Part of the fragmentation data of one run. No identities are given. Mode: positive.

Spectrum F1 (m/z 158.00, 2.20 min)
78.9977|149
97.0080|495
106.9923|282
125.0026|999
139.0182|50
158.0027|24

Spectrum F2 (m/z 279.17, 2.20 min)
57.0707|56
69.0705|34
71.0862|30
86.0970|999
120.0810|449
123.1172|80
149.0233|585
166.0862|122
167.0339|52
206.1175|67
279.1702|123

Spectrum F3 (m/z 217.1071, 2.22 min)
55.0550|186
83.0498|328
89.0238|36
89.0602|154
99.0443|39
101.0601|161
111.0444|600
113.0603|60
127.0753|55
129.0547|200
155.0702|821
173.0808|999
199.0966|108
217.1069|977

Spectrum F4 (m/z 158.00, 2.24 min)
78.9977|143
97.0080|494
106.9923|286
125.0026|999
139.0180|52
148.0187|24
158.0030|25

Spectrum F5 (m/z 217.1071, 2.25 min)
55.0551|199
83.0498|305
87.0445|40
89.0603|183
101.0601|149
111.0444|574
113.0599|45
127.0754|46
129.0546|181
155.0702|888
173.0133|42
173.0808|967
199.0963|114
217.1069|999

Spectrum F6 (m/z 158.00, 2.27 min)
78.9976|146
97.0080|490
106.9923|300
125.0026|999
139.0181|41
148.0184|21
158.0027|26

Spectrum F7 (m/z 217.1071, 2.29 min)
55.0551|132
83.0498|298
89.0604|142
98.0604|60
101.0601|151
111.0443|549
127.0752|44
129.0547|169
130.0322|28
155.0702|701
173.0135|61
173.0808|925
199.0966|92
217.1069|999

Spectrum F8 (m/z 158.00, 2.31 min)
78.9977|152
97.0081|481
106.9923|288
125.0026|999
139.0181|53
148.0186|22
158.0028|24

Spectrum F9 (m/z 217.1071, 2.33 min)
55.0551|188
83.0498|349
89.0603|134
98.0605|82
101.0601|143
111.0444|635
127.0753|31
129.0546|176
130.0322|85
155.0703|769
173.0134|68
173.0808|967
199.0963|114
217.1066|999

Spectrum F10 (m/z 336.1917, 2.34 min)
63.8906|29
70.0297|28
82.9678|29
86.0970|860
120.0262|30
120.0809|947
143.1179|999
158.0811|32
166.0863|607
171.1125|548
177.1023|54
205.0977|46
330.0867|33
336.1932|109

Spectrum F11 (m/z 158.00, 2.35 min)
78.9977|147
97.0080|487
106.9923|283
125.0026|999
139.0181|46
148.0180|22
158.0029|25

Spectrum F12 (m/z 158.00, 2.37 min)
78.9977|151
97.0081|469
106.9923|271
125.0027|999
139.0182|48
148.0184|22
158.0029|27

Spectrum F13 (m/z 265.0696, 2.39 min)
68.0702|56
86.0971|73
126.8740|66
206.0839|76
226.0428|105
265.0696|999

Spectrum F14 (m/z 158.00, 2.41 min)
78.9977|146
97.0081|459
106.9923|259
125.0027|999
139.0181|47
148.0188|22
158.0028|25

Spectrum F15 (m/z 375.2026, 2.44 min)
86.0969|158
115.0544|111
130.0653|357
132.0808|407
142.0651|120
159.0916|999
170.0600|793
199.0868|64
227.0819|146
244.1080|284
347.6517|30
354.2934|29
358.1765|429
375.2022|497

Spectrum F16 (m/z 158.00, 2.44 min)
78.9977|145
97.0081|479
106.9923|276
125.0027|999
139.0180|48
148.0187|25
158.0028|26

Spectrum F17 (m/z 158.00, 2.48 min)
78.9977|145
97.0081|479
106.9923|271
125.0027|999
139.0183|46
148.0186|20
158.0029|22

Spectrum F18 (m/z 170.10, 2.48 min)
55.9353|116
69.9346|15
70.9585|15
87.9450|28
88.9690|81
92.0500|128
93.0578|224
113.9641|13
114.9720|34
123.9656|26
128.9509|608
146.9614|540
146.9803|104
170.0963|999

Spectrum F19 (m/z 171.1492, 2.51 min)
53.9399|29
55.0551|122
72.0451|620
83.0863|155
88.9530|26
89.0715|627
97.0080|40
120.0237|32
121.9503|27
126.9555|75
144.9664|51
147.9643|29
148.0185|46
171.1492|999

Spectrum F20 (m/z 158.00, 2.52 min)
78.9977|146
97.0081|491
106.9924|287
125.0027|999
139.0182|52
148.0185|24
158.0029|23

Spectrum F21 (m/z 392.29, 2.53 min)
57.0708|109
71.0863|231
72.0897|56
86.0971|41
113.1326|41
121.0287|41
149.0235|999
150.0268|505
167.0340|175
168.0374|92
280.1627|43

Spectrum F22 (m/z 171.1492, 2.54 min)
53.9399|29
55.0551|94
69.0707|24
72.0452|578
83.0862|175
88.9531|24
89.0716|629
97.0080|46
121.9504|27
126.9555|37
130.0081|15
144.9662|44
148.0184|58
171.1493|999

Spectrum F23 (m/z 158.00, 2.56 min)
78.9978|151
97.0082|490
106.9925|273
125.0028|999
139.0183|51
158.0030|26

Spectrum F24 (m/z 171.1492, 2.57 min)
53.9399|33
55.0552|120
69.0705|33
72.0451|585
78.9976|16
83.0862|155
89.0715|666
97.0081|57
121.9499|17
126.9556|56
130.0075|15
144.9660|45
148.0185|45
171.1492|999

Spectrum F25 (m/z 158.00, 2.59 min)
78.9977|130
97.0081|482
106.9924|258
125.0027|999
139.0182|42
148.0187|23
158.0031|23

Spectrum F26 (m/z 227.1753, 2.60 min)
69.0707|93
72.0451|51
86.0971|999
95.0859|21
98.0969|49
114.0918|89
154.1591|188
182.1539|234
199.1806|210
203.9375|20
227.1754|910

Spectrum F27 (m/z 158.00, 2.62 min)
78.9977|138
97.0081|483
106.9923|265
125.0027|999
139.0182|48
148.0185|23
158.0028|24

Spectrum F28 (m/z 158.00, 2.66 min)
60.9871|21
78.9977|134
97.0081|493
106.9924|274
125.0028|999
139.0183|54
148.0188|23
158.0031|25

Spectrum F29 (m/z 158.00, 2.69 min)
78.9977|141
97.0081|492
106.9923|285
125.0027|999
139.0183|42
148.0185|24
158.0027|26

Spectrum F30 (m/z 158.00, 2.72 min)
78.9977|154
97.0081|493
106.9924|277
125.0028|999
139.0182|40
148.0187|22
158.0027|27

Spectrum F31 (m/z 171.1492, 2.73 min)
53.9398|31
55.0551|106
69.0706|40
72.0452|593
83.0862|155
88.9529|16
89.0716|578
97.0081|61
120.0239|14
126.9556|61
130.0082|14
144.9665|58
148.0186|52
171.1493|999

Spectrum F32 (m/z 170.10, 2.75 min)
55.9352|105
70.9585|15
88.9690|90
92.0500|125
93.0579|205
105.9554|26
113.9640|27
114.9718|38
128.9510|602
128.9712|42
146.9614|559
146.9806|115
160.9772|25
170.0965|999

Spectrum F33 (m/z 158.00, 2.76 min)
78.9977|137
97.0081|482
106.9924|261
125.0028|999
139.0182|44
148.0186|26
158.0029|23

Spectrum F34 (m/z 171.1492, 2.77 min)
53.9400|16
55.0551|111
67.0743|15
69.0707|47
72.0452|586
83.0863|145
88.9533|16
89.0716|613
97.0082|54
126.9560|64
130.0082|37
144.9664|64
148.0184|64
171.1493|999

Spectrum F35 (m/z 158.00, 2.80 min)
78.9977|149
97.0082|475
106.9924|262
125.0028|999
139.0183|50
148.0187|28
158.0030|24

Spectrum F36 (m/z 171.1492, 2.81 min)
53.9399|37
55.0551|82
69.0708|45
72.0452|574
83.0862|164
88.9529|29
89.0716|573
97.0081|48
121.9504|29
126.9555|57
130.0081|30
144.9665|46
148.0182|58
171.1492|999

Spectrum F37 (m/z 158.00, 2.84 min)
78.9978|141
97.0082|489
106.9924|267
125.0028|999
139.0183|51
148.0187|26
158.0031|27

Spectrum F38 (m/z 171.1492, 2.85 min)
53.9398|29
55.0552|132
67.0751|14
69.0706|40
72.0452|543
83.0863|150
89.0716|623
97.0081|42
126.9557|54
130.0082|26
144.9663|40
147.9644|16
148.0185|65
171.1493|999

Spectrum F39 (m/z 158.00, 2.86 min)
78.9977|149
97.0081|486
106.9924|281
125.0028|999
139.0183|51
158.0030|24

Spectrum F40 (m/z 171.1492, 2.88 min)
53.9399|26
55.0552|77
69.0704|27
72.0452|519
83.0863|141
88.9531|14
89.0716|579
97.0083|58
120.0238|13
126.9556|34
130.0080|13
144.9661|41
148.0186|72
171.1493|999

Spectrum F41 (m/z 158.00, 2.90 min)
78.9977|143
97.0082|503
106.9925|275
125.0028|999
139.0182|52
148.0186|22
158.0032|25

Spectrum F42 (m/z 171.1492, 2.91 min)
53.9399|31
55.0551|104
69.0706|16
72.0452|524
83.0862|136
88.9530|29
89.0716|615
97.0078|45
121.9502|24
126.9555|35
130.0079|34
144.9659|32
148.0186|72
171.1493|999

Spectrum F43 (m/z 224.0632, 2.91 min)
91.0581|85
93.0706|122
96.9382|98
114.9487|129
132.9589|136
155.9749|437
156.9829|204
165.0549|80
174.9929|89
177.9565|229
200.9725|671
208.0331|96
210.0121|260
224.0645|999

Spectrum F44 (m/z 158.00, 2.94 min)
78.9978|159
97.0082|510
106.9924|288
125.0028|999
139.0184|49
148.0185|28
158.0032|25

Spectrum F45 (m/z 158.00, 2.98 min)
78.9977|155
97.0082|508
106.9924|282
125.0028|999
139.0182|49
148.0184|27
158.0030|31

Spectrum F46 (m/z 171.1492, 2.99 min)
53.9399|33
55.0551|101
69.0705|32
72.0452|545
83.0863|129
89.0716|618
97.0082|49
120.0237|24
126.9554|40
128.9508|14
130.0083|31
144.9661|53
148.0183|60
171.1493|999

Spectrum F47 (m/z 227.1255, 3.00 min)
57.0708|24
95.0864|26
138.0603|21
151.1111|26
153.1279|24
191.1811|22
195.1509|22
203.9388|45
227.1254|999

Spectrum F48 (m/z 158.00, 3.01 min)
78.9977|145
97.0082|501
106.9924|266
125.0028|999
139.0182|48
148.0185|25
158.0029|26

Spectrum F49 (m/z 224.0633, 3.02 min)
73.0474|53
93.0704|102
96.9379|51
114.9485|142
132.9590|179
155.9748|603
156.9826|208
165.0544|97
174.9931|109
177.9561|334
200.9725|710
208.0345|50
210.0120|194
224.0644|999

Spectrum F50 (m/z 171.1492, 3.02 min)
55.0551|97
69.0706|34
72.0452|584
83.0862|166
89.0716|588
97.0081|56
121.9505|15
126.9556|52
128.9511|25
130.0081|27
135.1167|24
144.9664|55
148.0184|75
171.1493|999

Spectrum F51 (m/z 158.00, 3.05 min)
78.9977|142
97.0082|488
106.9924|277
125.0028|999
139.0183|47
148.0187|31
158.0029|27

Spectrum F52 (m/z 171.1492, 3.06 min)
53.9399|30
55.0551|93
69.0707|44
72.0452|594
83.0862|153
88.9530|29
89.0716|629
97.0082|48
126.9558|56
129.9525|14
130.0078|27
144.9662|38
148.0183|87
171.1493|999

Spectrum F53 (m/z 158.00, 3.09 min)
78.9978|160
97.0082|505
106.9924|292
125.0028|999
139.0184|50
148.0189|26
158.0030|24

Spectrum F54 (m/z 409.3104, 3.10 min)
81.0705|95
93.0705|87
95.0862|88
119.0860|43
123.1170|65
143.0857|81
157.1012|180
163.1123|105
183.1168|121
223.1485|66
225.1646|172
243.1741|139
391.2998|125
409.3105|999

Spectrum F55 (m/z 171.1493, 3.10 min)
53.9399|31
55.0551|106
67.0721|18
69.0707|35
72.0452|578
83.0862|136
88.9531|25
89.0716|600
97.0082|61
126.9557|54
130.0080|24
144.9662|39
148.0184|84
171.1494|999

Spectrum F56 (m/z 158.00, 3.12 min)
78.9978|147
97.0082|486
106.9925|267
125.0029|999
139.0184|55
148.0186|25
158.0028|27

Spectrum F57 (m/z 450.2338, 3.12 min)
55.0552|105
83.0499|240
89.0241|30
111.0447|212
113.0604|88
127.0760|69
129.0550|23
155.0704|780
173.0815|134
217.1070|183
389.1814|89
433.2075|999
450.2351|386

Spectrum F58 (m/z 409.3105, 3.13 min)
81.0706|116
95.0862|40
119.0860|54
123.1173|50
151.1118|38
155.0860|36
157.1012|114
163.1116|109
169.1016|41
183.1175|48
225.1644|141
243.1752|118
391.2995|119
409.3104|999

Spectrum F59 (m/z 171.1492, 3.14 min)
53.9399|25
55.0551|114
69.0705|32
72.0452|508
83.0863|145
88.9529|28
89.0716|584
97.0083|49
120.0237|32
126.9557|42
130.0081|31
144.9662|33
148.0185|73
171.1493|999

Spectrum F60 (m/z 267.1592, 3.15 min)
55.0188|64
67.0550|64
79.0550|77
81.0706|294
107.0860|125
109.0654|118
111.0445|66
137.0599|999
203.1440|96
213.1267|100
221.1537|70
231.1391|55
249.1489|382
267.1590|586

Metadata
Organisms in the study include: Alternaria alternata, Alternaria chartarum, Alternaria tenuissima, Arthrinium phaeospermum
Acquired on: Q Exactive Plus
Study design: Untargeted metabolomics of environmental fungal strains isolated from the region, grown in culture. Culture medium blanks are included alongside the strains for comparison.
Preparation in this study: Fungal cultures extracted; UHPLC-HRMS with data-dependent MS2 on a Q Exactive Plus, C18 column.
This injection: method: UHPLC-HRMS ddMS2 C18 Q Exactive Plus
Dataset: environmental fungi dataset 01
